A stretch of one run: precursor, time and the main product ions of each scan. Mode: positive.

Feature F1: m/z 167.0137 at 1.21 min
strong (>30%): 91.068 97.998 103.053 104.008 107.063 120.939 121.085 124.974 131.075 134.940 134.977 135.978 142.981 156.166 156.967
medium (5-30%): 144.088 155.967

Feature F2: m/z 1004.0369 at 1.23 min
strong (>30%): 943.997 945.007
medium (5-30%): 722.721 731.673 793.248 838.925 840.413 866.606 869.637 927.777 941.564 945.825 946.046 949.618
weak (<5%): 945.629

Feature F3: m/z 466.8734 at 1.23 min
strong (>30%): 127.086 177.101 267.086 287.993 292.129 294.908 299.829 302.059 333.867 342.888 343.862 347.069 350.880 352.871 354.899 368.108 368.891 370.886 376.842 377.813 392.869 404.908 446.193
medium (5-30%): 138.067 254.072 282.117 303.874 309.867 316.885 319.889 335.864 381.843 399.870 401.854 407.234 425.479

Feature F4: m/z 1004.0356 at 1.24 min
strong (>30%): 944.002
medium (5-30%): 84.910 116.071 412.872 722.791 756.854 820.689 848.429 862.077 944.112 944.992 945.966 946.052 949.369 950.556
weak (<5%): 394.946 438.442 603.655 913.868 927.601 931.029 943.482 945.195 945.495 947.111 956.961

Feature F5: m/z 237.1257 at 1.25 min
strong (>30%): 120.081 166.086 200.927 200.948 218.942
medium (5-30%): 109.990 110.069 116.934 124.959 129.107 137.108 152.961 160.987 165.900 174.044 174.978 175.009 181.932 183.913 185.931 192.914 193.108 196.134 196.938 199.960 201.921 202.926 203.939 207.035 209.949 213.935 213.941 215.922 219.941 223.926 234.945

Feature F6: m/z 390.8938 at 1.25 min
strong (>30%): 149.024 193.999 196.999 197.936 203.105 215.955 261.872 269.923 276.890 309.178 309.692 309.885 312.917 352.872 353.868 354.884 356.887 357.210 368.882 370.887 373.704
medium (5-30%): 150.024 165.165 167.038 197.089 203.144 291.089 294.901 298.923 311.864 317.116 331.124 339.407 339.668 341.890 348.888

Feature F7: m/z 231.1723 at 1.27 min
strong (>30%): 88.954 96.995 97.959 97.988 98.972 119.031 122.950 132.908 138.964 142.988 148.973 150.920 155.919 158.929 161.905 161.961 164.928 166.932 168.930 173.129 173.934 174.933 175.990 176.968 178.924 178.986 179.911 180.029 182.941 183.914 185.905 186.938 190.924 201.949 212.923 216.935

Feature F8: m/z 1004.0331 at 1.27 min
strong (>30%): 943.994 945.003
medium (5-30%): 771.521 830.697 901.505 925.329 926.934 945.996 949.943 950.329 951.618
weak (<5%): 927.213 945.317

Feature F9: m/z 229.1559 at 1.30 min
strong (>30%): 97.969 100.960 110.076 115.966 116.073 116.088 116.934 116.949 126.025 133.922 134.943 138.917 140.959 141.022 164.926 166.098 166.930 169.916 173.932 174.988 176.985 177.918 178.957 179.933 195.914 196.915 197.922 200.946 201.940 211.112 212.922 215.019
medium (5-30%): 125.938 154.954 160.912 194.918

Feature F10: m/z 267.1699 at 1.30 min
strong (>30%): 110.068 120.085 128.989 129.103 129.118 133.083 147.116 148.115 162.940 162.958 166.093 191.918 191.942 192.064 192.923 193.000 195.115 195.914 196.929 196.964 197.075 198.958 209.928 211.106 213.928 217.936 221.929 222.927 233.886 233.926 237.970 239.941 240.099 246.943 247.942 248.941

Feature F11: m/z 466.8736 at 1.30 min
strong (>30%): 310.923 311.218 352.878 370.884 372.896
medium (5-30%): 98.069 127.090 162.935 171.077 181.077 281.145 284.888 310.839 311.878 318.848 318.872 325.025 328.370 328.919 329.323 332.005 332.125 334.863 340.890 347.867 351.197 358.356 368.888 374.124 382.368 384.000 394.037 396.344 397.950 398.160 419.868

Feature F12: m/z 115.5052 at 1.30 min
strong (>30%): 97.958 110.973

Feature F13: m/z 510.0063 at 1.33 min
strong (>30%): 136.059 155.078 228.136 273.114 318.876 320.898 335.062 352.896 357.118 367.017 370.886 372.251 385.398 386.829 388.889 390.897 393.895 395.164 396.482 397.827 398.776 401.200 407.262 411.002 411.422 416.857 417.662 422.825 422.876 425.939 442.837 446.833 461.174 462.846 465.170 502.527

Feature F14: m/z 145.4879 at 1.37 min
strong (>30%): 88.952 97.961 104.011 106.004 106.963 115.968 116.077 116.931 117.059 122.945 133.984 134.942 142.986 143.980
medium (5-30%): 81.115 90.901 97.991 101.040 104.946 107.061 116.002 116.049 117.959 120.943 121.972 122.024 124.013 124.970 125.976 133.961 134.979 138.954 143.069

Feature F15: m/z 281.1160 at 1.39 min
strong (>30%): 119.051 120.081 129.104 130.065 172.078
medium (5-30%): 84.962 91.056 97.969 103.059 107.046 137.976 154.066 156.923 158.016 166.086 166.103 171.969 173.085 175.046 175.084 180.109 185.900 188.066 192.028 195.917 210.919 227.917 229.910 233.904 239.939 250.916 260.918 261.920 264.105 272.890 278.937

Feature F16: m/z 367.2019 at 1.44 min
strong (>30%): 110.071 127.088 128.053 138.020 155.053 155.082 166.090 188.072 190.064 221.102 224.892 228.927 237.016 239.107 245.923 250.079 252.894 283.355 286.947 287.848 301.872 302.353 305.862 307.867 324.882 326.843 330.893 340.251 346.161
medium (5-30%): 145.018 158.923 198.012 213.124 258.108 260.929 273.887

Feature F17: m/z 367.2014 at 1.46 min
strong (>30%): 98.063 111.072 124.086 131.047 144.078 164.070 166.064 166.932 176.084 185.930 188.925 190.948 196.081 197.136 213.123 227.049 236.046 238.118 242.902 251.923 254.911 260.923 264.921 265.855 269.172 285.184 290.868 304.986 315.861 323.885 327.880 328.846 332.117 332.397 338.920 348.164

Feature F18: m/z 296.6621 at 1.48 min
strong (>30%): 104.053 117.087 120.085 129.100 130.090 154.032 182.134 186.133 187.120 196.960 198.962 200.954 203.039 207.143 211.072 212.926 214.919 217.096 229.988 232.922 235.957 236.885 236.927 240.146 245.985 251.980 253.117 254.117 254.914 260.923 263.094 266.146 269.938 277.121 277.924 278.905

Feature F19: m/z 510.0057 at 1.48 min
strong (>30%): 101.074 297.113 302.142 330.853 353.172 362.759 370.874 373.185 376.800 387.365 388.894 389.896 390.328 390.885 391.863 393.299 398.351 399.846 400.869 402.895 410.018 414.204 432.168 434.359 434.861 435.031 443.306 455.413 457.322 462.881 464.827 470.978 483.311 498.262 506.752 508.240

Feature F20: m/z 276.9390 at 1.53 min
strong (>30%): 101.951 119.018 120.089 134.944 136.076 139.075 152.955 156.992 160.037 160.990 170.074 177.906 180.951 183.918 190.924 194.066 194.908 197.956 201.087 208.935 222.924 232.932 240.939 250.075 267.900
medium (5-30%): 118.946 158.932 170.968 212.921 215.031 219.083 224.967 228.894 229.078 230.933 235.951

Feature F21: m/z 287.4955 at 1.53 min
strong (>30%): 113.080 136.080 190.097 195.101 200.960 203.010 203.079 210.884 211.897 213.043 218.954 220.121 222.912 227.902 230.855 230.892 230.936 238.904 239.902 241.134 244.100 244.918 252.109 252.944 257.162 260.929 262.930 265.012 265.908 266.943 270.926 271.927 275.121 275.907 278.940 280.942

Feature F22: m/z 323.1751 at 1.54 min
strong (>30%): 113.070 120.082 124.975 134.941 148.052 163.932 166.089 177.918 182.104 194.912 194.962 197.891 208.926 209.018 211.034 214.879 216.953 221.926 223.941 228.942 230.931 236.863 240.896 243.936 246.116 252.151 258.149 259.921 263.892 269.914 270.898 274.925 279.921 289.915 294.945 297.902

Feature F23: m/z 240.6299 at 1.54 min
strong (>30%): 97.992 100.994 101.952 107.087 110.069 120.079 123.104 129.064 129.107 130.090 134.944 142.083 152.013 155.038 160.934 162.014 165.007 168.043 170.963 171.927 172.936 184.938 190.924 191.920 192.942 194.113 194.907 197.939 199.046 203.914 221.932 222.965 225.119 227.977 228.142 230.934

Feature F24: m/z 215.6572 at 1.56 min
strong (>30%): 98.960 100.008 110.097 113.965 117.967 119.969 129.105 129.963 131.969 134.940 135.976 140.916 144.982 146.990 149.976 150.967 152.956 156.962 158.931 160.927 174.977 176.990 177.987 178.920 180.953 181.989 182.935 186.969 191.940 194.950 196.012 197.170 199.994
medium (5-30%): 124.082 135.943 200.946

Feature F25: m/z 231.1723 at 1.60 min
strong (>30%): 97.988 99.995 116.075 119.007 132.899 133.062 133.979 134.943 136.947 139.016 141.962 146.914 149.944 152.954 156.034 160.909 162.971 164.928 165.949 166.920 168.927 168.977 169.944 173.934 179.905 182.903 182.938 183.935 186.930 188.968 194.908 201.912 201.946 203.926 204.907 212.919

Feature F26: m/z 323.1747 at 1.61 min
strong (>30%): 103.059 110.071 113.073 120.081 140.010 141.067 157.070 162.940 166.087 178.005 198.960 203.885 216.888 216.921 221.109 226.076 226.941 232.097 243.113 245.888 256.123 261.904 263.055 269.926 269.982 272.882 273.831 275.920 277.920 286.152 289.136 291.004 294.919 297.885 299.897 299.915

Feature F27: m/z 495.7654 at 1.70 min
strong (>30%): 155.084 171.116 309.206 321.882 367.200 378.347 386.899 392.876 396.819 397.168 397.851 399.365 405.838 408.830 419.722 422.107 422.156 423.134 426.497 436.864 438.796 439.868 448.272 451.164 456.710 460.482
medium (5-30%): 156.074 297.113 341.103 374.868 380.832 404.428 411.712 418.158 418.716 429.858

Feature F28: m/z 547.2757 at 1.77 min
strong (>30%): 101.072 173.128 218.159 242.083 258.112 295.899 329.148 329.169 330.135 347.174 365.862 365.961 369.913 372.847 380.743 382.804 395.484 409.329 414.828 422.864 432.499 439.764 441.962 445.937 451.328 460.879 468.886 506.832 544.308
medium (5-30%): 284.874 382.901 383.158 418.390 446.887 447.468 447.893

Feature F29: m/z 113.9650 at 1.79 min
strong (>30%): 97.935 97.994 110.973

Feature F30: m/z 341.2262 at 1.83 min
strong (>30%): 110.071 252.916
medium (5-30%): 111.077 129.104 130.999 168.035 179.077 191.113 206.926 214.917 221.926 224.925 227.076 243.085 243.734 244.917 253.163 254.884 260.916 262.928 263.176 269.247 272.927 274.228 276.170 281.856 281.896 288.203 295.130 297.195 298.906 312.124 318.002 320.053 336.181 338.667

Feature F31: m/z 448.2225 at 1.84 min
strong (>30%): 127.093 133.064 189.083 217.122 238.081 244.136 245.133 270.162 271.098 283.134 288.930 297.126 308.094 318.943 322.908 323.230 325.926 326.660 327.823 329.883 330.386 339.917 350.872 352.182 361.381 362.873 366.830 367.379 374.035 375.368 380.215 380.875 396.736 397.867 413.196 420.861

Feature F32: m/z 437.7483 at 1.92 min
strong (>30%): 127.088 129.095 155.081 230.160 252.138 253.115 254.139 283.184 303.895 312.177 314.393 314.929 326.163 329.865 330.896 330.927 331.900 332.901 336.900 339.899 345.388 352.343 357.855 359.872 360.704 364.900 369.216 380.226 382.835 383.361 384.882 385.835 388.906 397.351 406.355 412.864

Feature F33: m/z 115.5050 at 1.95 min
strong (>30%): 97.994 103.925 110.978

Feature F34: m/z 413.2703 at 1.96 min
strong (>30%): 135.007 163.156 187.036 197.130 206.992 254.901 264.843 267.909 293.880 294.849 298.005 307.912 310.914 312.912 316.845 318.869 320.859 321.017 327.884 330.824 332.874 333.908 334.867 345.362 345.876 352.881 352.997 353.881 353.999 356.885 359.861 369.377 370.887 372.889 374.875 395.188

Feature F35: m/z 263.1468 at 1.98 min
strong (>30%): 95.091 97.959 98.982 100.994 101.034 102.972 105.032 116.000 118.920 132.905 133.037 133.975 134.947 137.049 144.000 152.143 156.960 170.968 180.954 182.904 182.949 183.919 191.940 202.991 212.890 214.926 218.943 224.946 227.884 234.960 236.946 238.941 241.932 244.944 254.958 260.033

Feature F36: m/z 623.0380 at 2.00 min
strong (>30%): 462.144 623.042
medium (5-30%): 138.058 188.973 279.129 327.142 340.919 373.173 374.967 409.817 413.977 416.950 420.330 426.810 438.362 442.489 442.975 446.862 448.863 456.000 464.869 474.392 475.997 477.974 495.294 504.425 516.837 524.796 539.996 540.058 541.734 544.554 550.907 558.007 558.039 565.781

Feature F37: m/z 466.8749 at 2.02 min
strong (>30%): 110.065 166.088 273.904 289.119 293.876 294.860 301.876 302.866 315.328 319.843 320.898 327.891 328.937 332.870 334.861 338.030 346.856 347.854 349.107 354.348 358.398 367.211 367.272 368.074 368.872 370.884 381.353 390.360 392.857 393.915 394.337 403.676 405.906 410.824 417.841 425.237

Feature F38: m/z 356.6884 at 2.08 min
strong (>30%): 101.070 111.076 118.091 138.067 139.089 203.106 209.098 213.921 230.935 231.933 248.943 250.938 254.022 260.858 260.920 261.872 267.141 275.091 276.938 284.156 290.898 294.887 294.966 299.901 305.076 306.116 306.928 308.884 309.209 311.896 312.893 313.881 313.913 325.890 330.893 331.222

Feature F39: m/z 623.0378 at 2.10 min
strong (>30%): 623.034
medium (5-30%): 182.077 275.923 301.154 351.962 352.888 374.875 382.870 393.974 400.841 404.868 415.963 423.887 427.110 428.865 440.202 440.686 455.998 464.119 470.331 477.792 478.994 481.309 493.197 507.814 514.789 515.815 519.210 521.876 524.872 535.738 539.873 540.014 540.780 557.974 558.026

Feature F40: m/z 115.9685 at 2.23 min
strong (>30%): 110.978 114.094 115.971

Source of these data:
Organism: Homo sapiens
MS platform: maXis
Material: sputum
Clinical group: cystic fibrosis
Extract: ethyl acetate then methanol
Method: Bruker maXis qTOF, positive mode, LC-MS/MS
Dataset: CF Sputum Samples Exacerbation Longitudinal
